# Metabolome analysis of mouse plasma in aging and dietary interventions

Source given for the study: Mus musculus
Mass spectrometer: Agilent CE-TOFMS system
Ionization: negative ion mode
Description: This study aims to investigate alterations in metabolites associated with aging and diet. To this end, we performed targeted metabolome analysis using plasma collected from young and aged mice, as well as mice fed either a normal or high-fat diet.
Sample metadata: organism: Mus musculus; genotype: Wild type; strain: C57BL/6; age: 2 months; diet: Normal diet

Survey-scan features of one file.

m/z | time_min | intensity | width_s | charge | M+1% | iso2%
118.015 | 10.99 | 1.8e3 | 9 | - | - | -
62.024 | 11.00 | 2.4e3 | 10 | - | - | -
59.927 | 11.01 | 8.0e3 | 9 | - | - | -
120.938 | 11.01 | 2.6e3 | 5 | - | - | -
121.214 | 11.01 | 2.4e3 | 8 | - | - | -
121.329 | 11.01 | 2.1e3 | 10 | - | - | -
118.172 | 11.01 | 2.1e3 | 9 | - | - | -
118.514 | 11.01 | 1.8e3 | 5 | - | - | -
62.084 | 11.01 | 1.4e3 | 8 | - | - | -
66.001 | 11.01 | 1.3e3 | 11 | - | - | -
60.949 | 11.02 | 2.5e3 | 5 | - | - | -
124.039 | 11.02 | 2.0e3 | 10 | - | - | -
92.604 | 11.02 | 1.5e3 | 5 | - | - | -
72.993 | 11.02 | 1.5e3 | 10 | - | - | -
92.224 | 11.04 | 4.1e3 | 9 | - | - | -
120.644 | 11.04 | 3.2e3 | 6 | - | - | -
91.037 | 11.06 | 2.4e3 | 9 | - | - | -
77.022 | 11.06 | 1.9e3 | 7 | - | - | -
118.932 | 11.06 | 1.7e3 | 5 | - | - | -
61.911 | 11.06 | 1.4e3 | 3 | - | - | -
92.291 | 11.07 | 3.8e3 | 10 | - | - | -
118.697 | 11.08 | 1.7e3 | 9 | - | - | -
59.891 | 11.09 | 8.4e3 | 11 | - | - | -
61.709 | 11.09 | 1.5e3 | 9 | - | - | -
60.785 | 11.11 | 2.9e3 | 5 | - | - | -
60.862 | 11.11 | 2.8e3 | 6 | - | - | -
58.874 | 11.12 | 4.1e3 | 7 | - | - | -
121.252 | 11.12 | 2.1e3 | 4 | - | - | -
118.875 | 11.12 | 1.6e3 | 8 | - | - | -
60.726 | 11.13 | 3.2e3 | 8 | - | - | -
142.979 | 11.13 | 2.7e3 | 5 | - | - | -
129.966 | 11.14 | 2.3e3 | 6 | - | - | -
118.488 | 11.14 | 1.8e3 | 9 | - | - | -
118.824 | 11.14 | 1.6e3 | 4 | - | - | -
60.238 | 11.16 | 6.0e3 | 7 | - | - | -
118.964 | 11.16 | 1.6e3 | 6 | - | - | -
62.960 | 11.16 | 1.4e3 | 5 | - | - | -
121.431 | 11.17 | 1.9e3 | 6 | - | - | -
98.972 | 11.17 | 1.4e3 | 25 | - | - | -
60.301 | 11.18 | 5.7e3 | 6 | - | - | -
131.035 | 11.18 | 2.5e3 | 3 | - | - | -
118.097 | 11.18 | 2.0e3 | 6 | - | - | -
61.604 | 11.18 | 1.7e3 | 6 | - | - | -
60.184 | 11.19 | 6.9e3 | 55 | - | - | -
58.971 | 11.19 | 4.4e3 | 9 | - | - | -
92.268 | 11.20 | 3.6e3 | 5 | - | - | -
152.063 | 11.20 | 1.6e3 | 21 | - | - | -
60.953 | 11.21 | 2.8e3 | 7 | - | - | -
121.572 | 11.21 | 1.7e3 | 5 | - | - | -
134.044 | 11.22 | 2.6e3 | 13 | - | - | -
120.318 | 11.23 | 5.0e3 | 6 | - | - | -
77.022 | 11.23 | 1.7e3 | 6 | - | - | -
682.029 | 11.24 | 1.6e3 | 6 | - | - | -
121.252 | 11.26 | 2.3e3 | 4 | - | - | -
106.021 | 11.26 | 2.0e3 | 9 | - | - | -
118.729 | 11.26 | 1.7e3 | 9 | - | - | -
61.413 | 11.27 | 1.9e3 | 8 | - | - | -
121.444 | 11.27 | 1.8e3 | 5 | - | - | -
121.649 | 11.27 | 1.5e3 | 5 | - | - | -
60.482 | 11.28 | 4.3e3 | 5 | - | - | -
194.988 | 11.29 | 3.0e3 | 4 | - | - | -
124.040 | 11.29 | 1.9e3 | 11 | - | - | -
92.313 | 11.30 | 3.4e3 | 8 | - | - | -
123.989 | 11.30 | 1.9e3 | 5 | - | - | -
61.267 | 11.31 | 2.4e3 | 7 | - | - | -
134.043 | 11.33 | 2.8e3 | 21 | - | - | -
94.991 | 11.33 | 2.3e3 | 55 | - | - | -
121.804 | 11.35 | 1.4e3 | 6 | - | - | -
92.480 | 11.36 | 2.3e3 | 5 | - | - | -
194.983 | 11.37 | 3.3e3 | 5 | - | - | -
120.791 | 11.37 | 2.9e3 | 5 | - | - | -
123.993 | 11.38 | 1.7e3 | 4 | - | - | -
92.218 | 11.39 | 4.6e3 | 6 | - | - | -
58.971 | 11.39 | 4.4e3 | 3 | - | - | -
92.430 | 11.39 | 2.4e3 | 7 | - | - | -
72.993 | 11.39 | 1.4e3 | 11 | - | - | -
60.166 | 11.40 | 6.9e3 | 29 | - | - | -
92.291 | 11.40 | 3.6e3 | 6 | - | - | -
61.696 | 11.40 | 1.7e3 | 6 | - | - | -
77.996 | 11.41 | 4.1e3 | 11 | - | - | -
122.036 | 11.41 | 2.5e3 | 7 | - | - | -
120.484 | 11.42 | 4.0e3 | 9 | - | - | -
65.997 | 11.42 | 1.5e3 | 7 | - | - | -
120.868 | 11.43 | 2.6e3 | 9 | - | - | -
117.997 | 11.46 | 1.8e3 | 5 | - | - | -
72.996 | 11.46 | 1.6e3 | 15 | - | - | -
119.834 | 11.47 | 8.2e3 | 9 | - | - | -
120.977 | 11.47 | 2.4e3 | 5 | - | - | -
121.726 | 11.47 | 1.4e3 | 9 | - | - | -
58.474 | 11.48 | 1.8e3 | 7 | - | - | -
121.701 | 11.48 | 1.5e3 | 7 | - | - | -
61.957 | 11.48 | 1.4e3 | 6 | - | - | -
121.585 | 11.49 | 1.6e3 | 7 | - | - | -
58.717 | 11.51 | 4.2e3 | 9 | - | - | -
58.687 | 11.51 | 4.2e3 | 9 | - | - | -
58.651 | 11.51 | 4.1e3 | 6 | - | - | -
61.467 | 11.51 | 1.9e3 | 5 | - | - | -
123.993 | 11.51 | 1.8e3 | 7 | - | - | -
86.002 | 11.51 | 1.4e3 | 84 | - | - | -
194.988 | 11.53 | 3.1e3 | 12 | - | - | -
61.385 | 11.53 | 2.0e3 | 4 | - | - | -
61.728 | 11.53 | 1.5e3 | 5 | - | - | -
121.252 | 11.55 | 2.2e3 | 6 | - | - | -
121.393 | 11.55 | 1.9e3 | 3 | - | - | -
118.780 | 11.55 | 1.6e3 | 6 | - | - | -
120.172 | 11.57 | 7.1e3 | 18 | - | - | -
121.521 | 11.57 | 1.7e3 | 3 | - | - | -
118.983 | 11.57 | 1.6e3 | 5 | - | - | -
61.755 | 11.57 | 1.5e3 | 3 | - | - | -
58.887 | 11.59 | 4.2e3 | 9 | - | - | -
118.691 | 11.59 | 1.5e3 | 5 | - | - | -
121.868 | 11.59 | 1.3e3 | 5 | - | - | -
60.894 | 11.60 | 2.6e3 | 8 | - | - | -
58.749 | 11.61 | 4.2e3 | 15 | - | - | -
120.440 | 11.61 | 4.1e3 | 6 | - | - | -
60.491 | 11.61 | 4.1e3 | 5 | - | - | -
118.894 | 11.61 | 1.6e3 | 6 | - | - | -
122.086 | 11.61 | 1.4e3 | 7 | - | - | -
118.957 | 11.62 | 1.7e3 | 9 | - | - | -
61.810 | 11.62 | 1.4e3 | 5 | - | - | -
121.894 | 11.62 | 1.3e3 | 6 | - | - | -
77.999 | 11.63 | 4.0e3 | 7 | - | - | -
121.502 | 11.63 | 1.7e3 | 4 | - | - | -
65.999 | 11.63 | 1.4e3 | 20 | - | - | -
77.996 | 11.65 | 3.6e3 | 5 | - | - | -
121.406 | 11.65 | 1.9e3 | 4 | - | - | -
60.138 | 11.66 | 7.6e3 | 5 | - | - | -
60.726 | 11.66 | 3.1e3 | 9 | - | - | -
118.261 | 11.66 | 2.0e3 | 3 | - | - | -
121.175 | 11.67 | 2.5e3 | 7 | - | - | -
60.355 | 11.68 | 4.9e3 | 8 | - | - | -
61.363 | 11.68 | 2.3e3 | 7 | - | - | -
60.808 | 11.69 | 2.9e3 | 7 | - | - | -
121.778 | 11.69 | 1.5e3 | 5 | - | - | -
60.636 | 11.70 | 3.4e3 | 4 | - | - | -
60.301 | 11.71 | 5.3e3 | 5 | - | - | -
118.059 | 11.71 | 1.9e3 | 4 | - | - | -
92.481 | 11.72 | 2.0e3 | 7 | - | - | -
123.989 | 11.72 | 2.0e3 | 11 | - | - | -
118.336 | 11.72 | 1.9e3 | 7 | - | - | -
134.043 | 11.73 | 2.4e3 | 12 | - | - | -
683.009 | 11.73 | 1.6e3 | 22 | - | - | -
77.996 | 11.75 | 3.9e3 | 5 | - | - | -
118.926 | 11.76 | 1.6e3 | 5 | - | - | -
92.335 | 11.77 | 3.2e3 | 5 | - | - | -
92.195 | 11.78 | 4.5e3 | 5 | - | - | -
682.018 | 11.78 | 3.6e3 | 12 | - | - | -
61.718 | 11.78 | 1.6e3 | 7 | - | - | -
62.094 | 11.78 | 1.4e3 | 7 | - | - | -
120.990 | 11.79 | 2.3e3 | 7 | - | - | -
58.891 | 11.80 | 4.2e3 | 7 | - | - | -
60.591 | 11.80 | 3.6e3 | 7 | - | - | -
120.305 | 11.81 | 5.1e3 | 5 | - | - | -
120.625 | 11.81 | 3.1e3 | 5 | - | - | -
118.362 | 11.82 | 2.1e3 | 7 | - | - | -
89.024 | 11.82 | 1.4e3 | 12 | - | - | -
179.035 | 11.84 | 7.9e3 | 3 | - | - | -
77.999 | 11.84 | 3.8e3 | 7 | - | - | -
106.021 | 11.84 | 1.6e3 | 5 | - | - | -
60.654 | 11.85 | 3.3e3 | 5 | - | - | -
60.735 | 11.85 | 3.1e3 | 7 | - | - | -
682.028 | 11.85 | 1.9e3 | 9 | - | - | -
60.446 | 11.86 | 4.4e3 | 4 | - | - | -
194.993 | 11.86 | 3.4e3 | 3 | - | - | -
91.037 | 11.86 | 2.8e3 | 7 | - | - | -
120.970 | 11.86 | 2.4e3 | 7 | - | - | -
120.996 | 11.86 | 2.3e3 | 5 | - | - | -
77.022 | 11.86 | 2.0e3 | 15 | - | - | -
118.463 | 11.86 | 1.8e3 | 7 | - | - | -
61.513 | 11.86 | 1.8e3 | 4 | - | - | -
92.268 | 11.87 | 3.8e3 | 4 | - | - | -
121.521 | 11.87 | 1.7e3 | 7 | - | - | -
152.063 | 11.87 | 1.6e3 | 26 | - | - | -
72.997 | 11.87 | 1.4e3 | 6 | - | - | -
60.184 | 11.88 | 6.5e3 | 13 | - | - | -
92.224 | 11.88 | 4.1e3 | 8 | - | - | -
121.630 | 11.89 | 1.6e3 | 7 | - | - | -
61.189 | 11.90 | 2.4e3 | 7 | - | - | -
118.926 | 11.90 | 1.8e3 | 9 | - | - | -
120.420 | 11.91 | 4.4e3 | 5 | - | - | -
117.983 | 11.91 | 1.5e3 | 5 | - | - | -
92.162 | 11.94 | 5.3e3 | 5 | - | - | -
60.799 | 11.94 | 2.9e3 | 5 | - | - | -
62.032 | 11.94 | 2.7e3 | 6 | - | - | -
61.682 | 11.96 | 1.6e3 | 6 | - | - | -
121.598 | 11.96 | 1.5e3 | 6 | - | - | -
58.864 | 11.97 | 4.3e3 | 5 | - | - | -
124.035 | 11.97 | 1.9e3 | 5 | - | - | -
58.660 | 11.98 | 3.9e3 | 6 | - | - | -
118.501 | 11.98 | 1.9e3 | 6 | - | - | -
106.021 | 11.99 | 1.9e3 | 11 | - | - | -
121.803 | 11.99 | 1.4e3 | 5 | - | - | -
72.995 | 11.99 | 1.4e3 | 15 | - | - | -
58.748 | 12.00 | 4.2e3 | 7 | - | - | -
92.335 | 12.01 | 3.1e3 | 13 | - | - | -
118.932 | 12.01 | 1.7e3 | 3 | - | - | -
152.059 | 12.01 | 1.5e3 | 9 | - | - | -
65.998 | 12.01 | 1.3e3 | 7 | - | - | -
120.280 | 12.04 | 5.4e3 | 4 | - | - | -
344.983 | 12.04 | 1.4e3 | 11 | - | - | -
92.761 | 12.04 | 1.3e3 | 3 | - | - | -
120.331 | 12.05 | 4.9e3 | 10 | - | - | -
118.147 | 12.05 | 1.9e3 | 10 | - | - | -
121.316 | 12.06 | 2.1e3 | 5 | - | - | -
72.993 | 12.06 | 1.4e3 | 5 | - | - | -
60.717 | 12.07 | 3.1e3 | 5 | - | - | -
61.130 | 12.07 | 2.9e3 | 5 | - | - | -
118.926 | 12.07 | 1.7e3 | 5 | - | - | -
61.481 | 12.07 | 1.7e3 | 6 | - | - | -
59.958 | 12.09 | 7.5e3 | 7 | - | - | -
60.409 | 12.09 | 4.5e3 | 8 | - | - | -
60.663 | 12.09 | 3.4e3 | 3 | - | - | -
61.550 | 12.09 | 1.6e3 | 5 | - | - | -
68.998 | 12.11 | 4.1e3 | 3 | - | - | -
734.013 | 12.12 | 1.8e3 | 3 | - | - | -
118.964 | 12.12 | 1.7e3 | 5 | - | - | -
92.245 | 12.14 | 4.0e3 | 4 | - | - | -
120.932 | 12.15 | 2.5e3 | 7 | - | - | -
150.047 | 12.15 | 1.7e3 | 106 | - | - | -
77.999 | 12.16 | 3.6e3 | 5 | - | - | -
61.536 | 12.16 | 1.8e3 | 9 | - | - | -
60.527 | 12.17 | 3.8e3 | 6 | - | - | -
61.810 | 12.17 | 1.4e3 | 6 | - | - | -
58.941 | 12.18 | 4.6e3 | 10 | - | - | -
121.200 | 12.18 | 2.4e3 | 11 | - | - | -
61.782 | 12.19 | 1.4e3 | 5 | - | - | -
344.976 | 12.20 | 1.7e3 | 13 | - | - | -
92.699 | 12.20 | 1.4e3 | 7 | - | - | -
121.893 | 12.20 | 1.4e3 | 5 | - | - | -
58.914 | 12.21 | 4.0e3 | 7 | - | - | -
61.888 | 12.21 | 1.4e3 | 5 | - | - | -
61.915 | 12.21 | 1.3e3 | 3 | - | - | -
118.129 | 12.22 | 2.1e3 | 5 | - | - | -
92.570 | 12.22 | 1.9e3 | 5 | - | - | -
61.094 | 12.24 | 3.2e3 | 8 | - | - | -
118.077 | 12.24 | 1.9e3 | 5 | - | - | -
92.224 | 12.25 | 4.3e3 | 5 | - | - | -
194.988 | 12.26 | 3.2e3 | 25 | - | - | -
60.681 | 12.26 | 3.2e3 | 6 | - | - | -
118.317 | 12.26 | 1.9e3 | 6 | - | - | -
134.047 | 12.27 | 2.5e3 | 6 | - | - | -
124.035 | 12.27 | 2.2e3 | 15 | - | - | -
60.536 | 12.29 | 3.9e3 | 13 | - | - | -
92.313 | 12.29 | 3.1e3 | 5 | - | - | -
61.659 | 12.29 | 1.6e3 | 5 | - | - | -
152.063 | 12.30 | 1.8e3 | 6 | - | - | -
118.875 | 12.30 | 1.5e3 | 6 | - | - | -
60.504 | 12.31 | 3.9e3 | 5 | - | - | -
120.727 | 12.31 | 2.9e3 | 9 | - | - | -
92.441 | 12.31 | 2.4e3 | 6 | - | - | -
118.261 | 12.31 | 2.0e3 | 13 | - | - | -
61.559 | 12.32 | 1.7e3 | 6 | - | - | -
121.553 | 12.32 | 1.6e3 | 7 | - | - | -
60.184 | 12.35 | 6.7e3 | 11 | - | - | -
58.971 | 12.35 | 4.5e3 | 4 | - | - | -
118.286 | 12.35 | 1.9e3 | 4 | - | - | -
60.360 | 12.37 | 4.9e3 | 8 | - | - | -
60.781 | 12.37 | 2.8e3 | 6 | - | - | -
61.947 | 12.37 | 1.4e3 | 8 | - | - | -
60.609 | 12.38 | 3.4e3 | 6 | - | - | -
60.917 | 12.38 | 2.6e3 | 8 | - | - | -
121.265 | 12.38 | 2.1e3 | 11 | - | - | -
123.993 | 12.38 | 1.7e3 | 17 | - | - | -
61.764 | 12.38 | 1.5e3 | 5 | - | - | -
118.488 | 12.39 | 1.8e3 | 6 | - | - | -
77.999 | 12.40 | 3.9e3 | 3 | - | - | -
152.059 | 12.40 | 1.6e3 | 21 | - | - | -
294.981 | 12.41 | 2.3e3 | 28 | - | - | -
106.025 | 12.41 | 1.9e3 | 52 | - | - | -
144.995 | 12.44 | 2.6e3 | 167 | - | - | -
94.991 | 12.45 | 2.2e3 | 75 | - | - | -
60.184 | 12.46 | 6.8e3 | 7 | - | - | -
60.310 | 12.46 | 5.2e3 | 5 | - | - | -
77.996 | 12.46 | 4.0e3 | 7 | - | - | -
120.536 | 12.47 | 3.6e3 | 3 | - | - | -
120.695 | 12.47 | 3.1e3 | 7 | - | - | -
92.335 | 12.48 | 3.1e3 | 7 | - | - | -
118.355 | 12.48 | 2.0e3 | 5 | - | - | -
117.922 | 12.48 | 1.4e3 | 5 | - | - | -
60.278 | 12.49 | 5.5e3 | 5 | - | - | -
61.682 | 12.49 | 1.6e3 | 7 | - | - | -
72.996 | 12.50 | 1.4e3 | 13 | - | - | -
60.446 | 12.53 | 4.4e3 | 7 | - | - | -
121.142 | 12.53 | 2.8e3 | 9 | - | - | -
61.317 | 12.53 | 1.9e3 | 5 | - | - | -
92.637 | 12.53 | 1.5e3 | 7 | - | - | -
122.041 | 12.54 | 2.7e3 | 6 | - | - | -
120.446 | 12.55 | 4.0e3 | 3 | - | - | -
120.172 | 12.56 | 7.3e3 | 8 | - | - | -
92.313 | 12.56 | 3.3e3 | 7 | - | - | -
61.563 | 12.56 | 1.7e3 | 9 | - | - | -
92.508 | 12.57 | 2.0e3 | 4 | - | - | -
58.594 | 12.59 | 3.5e3 | 9 | - | - | -
61.235 | 12.59 | 2.2e3 | 7 | - | - | -
121.175 | 12.60 | 2.3e3 | 4 | - | - | -
59.949 | 12.61 | 7.4e3 | 6 | - | - | -
60.323 | 12.61 | 5.3e3 | 4 | - | - | -
91.037 | 12.61 | 2.1e3 | 11 | - | - | -
118.704 | 12.61 | 1.6e3 | 6 | - | - | -
60.391 | 12.63 | 4.6e3 | 6 | - | - | -
61.609 | 12.63 | 1.7e3 | 5 | - | - | -
682.020 | 12.63 | 1.5e3 | 5 | - | - | -
118.248 | 12.64 | 1.9e3 | 7 | - | - | -
92.626 | 12.64 | 1.5e3 | 4 | - | - | -
73.030 | 12.64 | 1.4e3 | 88 | - | - | -
92.324 | 12.65 | 3.3e3 | 6 | - | - | -
61.190 | 12.65 | 2.4e3 | 5 | - | - | -
118.653 | 12.66 | 1.7e3 | 7 | - | - | -
123.993 | 12.67 | 1.5e3 | 5 | - | - | -
120.906 | 12.68 | 2.5e3 | 7 | - | - | -
124.035 | 12.68 | 2.2e3 | 8 | - | - | -
61.582 | 12.68 | 1.7e3 | 7 | - | - | -
60.419 | 12.69 | 4.4e3 | 5 | - | - | -
120.830 | 12.69 | 2.8e3 | 5 | - | - | -
61.417 | 12.69 | 2.0e3 | 7 | - | - | -
61.527 | 12.69 | 1.7e3 | 5 | - | - | -
123.989 | 12.69 | 1.6e3 | 6 | - | - | -
58.882 | 12.70 | 4.1e3 | 8 | - | - | -
61.308 | 12.71 | 2.1e3 | 5 | - | - | -
92.313 | 12.74 | 3.4e3 | 9 | - | - | -
61.093 | 12.75 | 3.1e3 | 10 | - | - | -
60.166 | 12.76 | 6.8e3 | 10 | - | - | -
194.993 | 12.76 | 3.0e3 | 8 | - | - | -
123.990 | 12.77 | 1.7e3 | 3 | - | - | -
72.996 | 12.77 | 1.7e3 | 16 | - | - | -
61.929 | 12.77 | 1.3e3 | 4 | - | - | -
61.331 | 12.78 | 1.9e3 | 4 | - | - | -
344.976 | 12.78 | 1.6e3 | 23 | - | - | -
121.650 | 12.78 | 1.6e3 | 7 | - | - | -
58.941 | 12.79 | 4.5e3 | 6 | - | - | -
61.563 | 12.79 | 1.8e3 | 4 | - | - | -
171.008 | 12.80 | 7.7e3 | 3 | - | - | -
66.000 | 12.80 | 1.4e3 | 45 | - | - | -
91.004 | 12.81 | 4.2e3 | 106 | - | - | -
92.346 | 12.81 | 3.0e3 | 5 | - | - | -
60.871 | 12.81 | 2.8e3 | 6 | - | - | -
61.244 | 12.81 | 2.3e3 | 7 | - | - | -
61.299 | 12.83 | 2.1e3 | 5 | - | - | -
59.895 | 12.85 | 8.0e3 | 5 | - | - | -
92.637 | 12.85 | 1.5e3 | 3 | - | - | -
61.860 | 12.85 | 1.4e3 | 9 | - | - | -
134.043 | 12.86 | 3.0e3 | 207 | - | - | -
123.993 | 12.86 | 1.7e3 | 4 | - | - | -
121.675 | 12.86 | 1.5e3 | 5 | - | - | -
61.897 | 12.86 | 1.3e3 | 6 | - | - | -
62.987 | 12.86 | 1.3e3 | 5 | - | - | -
152.063 | 12.87 | 1.8e3 | 19 | - | - | -
61.527 | 12.87 | 1.7e3 | 9 | - | - | -
121.958 | 12.87 | 1.4e3 | 5 | - | - | -
60.822 | 12.88 | 2.8e3 | 5 | - | - | -
60.794 | 12.88 | 2.8e3 | 5 | - | - | -
58.500 | 12.88 | 2.2e3 | 7 | - | - | -
194.988 | 12.89 | 3.1e3 | 22 | - | - | -
121.175 | 12.89 | 2.2e3 | 5 | - | - | -
61.545 | 12.89 | 1.6e3 | 3 | - | - | -
120.510 | 12.90 | 3.9e3 | 5 | - | - | -
106.025 | 12.90 | 1.9e3 | 13 | - | - | -
118.818 | 12.90 | 1.6e3 | 7 | - | - | -
72.993 | 12.90 | 1.4e3 | 9 | - | - | -
118.336 | 12.92 | 1.9e3 | 5 | - | - | -
121.431 | 12.92 | 1.7e3 | 5 | - | - | -
62.103 | 12.92 | 1.3e3 | 6 | - | - | -
92.313 | 12.93 | 3.4e3 | 5 | - | - | -
123.991 | 12.93 | 1.7e3 | 5 | - | - | -
60.184 | 12.94 | 6.8e3 | 15 | - | - | -
121.367 | 12.94 | 2.0e3 | 7 | - | - | -
152.059 | 12.94 | 1.7e3 | 8 | - | - | -
72.996 | 12.94 | 1.4e3 | 7 | - | - | -
61.089 | 12.95 | 3.1e3 | 7 | - | - | -
120.612 | 12.96 | 3.4e3 | 8 | - | - | -
60.663 | 12.96 | 3.2e3 | 9 | - | - | -
61.285 | 12.96 | 2.1e3 | 11 | - | - | -
61.591 | 12.96 | 1.6e3 | 5 | - | - | -
61.700 | 12.96 | 1.5e3 | 8 | - | - | -
60.303 | 12.97 | 5.4e3 | 5 | - | - | -
682.025 | 12.97 | 1.4e3 | 39 | - | - | -
294.981 | 12.98 | 2.4e3 | 32 | - | - | -
61.582 | 12.99 | 1.6e3 | 5 | - | - | -
118.780 | 12.99 | 1.5e3 | 5 | - | - | -
117.965 | 12.99 | 1.5e3 | 3 | - | - | -
180.087 | 12.99 | 1.4e3 | 294 | - | - | -
60.473 | 13.00 | 4.3e3 | 5 | - | - | -
92.682 | 13.00 | 1.4e3 | 5 | - | - | -
60.166 | 13.02 | 6.8e3 | 7 | - | - | -
121.175 | 13.03 | 2.4e3 | 7 | - | - | -
118.311 | 13.04 | 1.9e3 | 4 | - | - | -
124.994 | 13.04 | 1.9e3 | 4 | - | - | -
121.816 | 13.04 | 1.4e3 | 14 | - | - | -
58.954 | 13.05 | 4.5e3 | 7 | - | - | -
122.041 | 13.05 | 2.6e3 | 11 | - | - | -
75.986 | 13.05 | 1.8e3 | 5 | - | - | -
60.491 | 13.06 | 4.2e3 | 8 | - | - | -
92.313 | 13.06 | 3.5e3 | 6 | - | - | -
61.308 | 13.06 | 2.1e3 | 5 | - | - | -
118.147 | 13.06 | 1.9e3 | 13 | - | - | -
121.624 | 13.06 | 1.7e3 | 4 | - | - | -
58.606 | 13.07 | 3.5e3 | 5 | - | - | -
61.426 | 13.07 | 1.9e3 | 5 | - | - | -
61.481 | 13.07 | 1.8e3 | 8 | - | - | -
344.983 | 13.08 | 1.4e3 | 12 | - | - | -
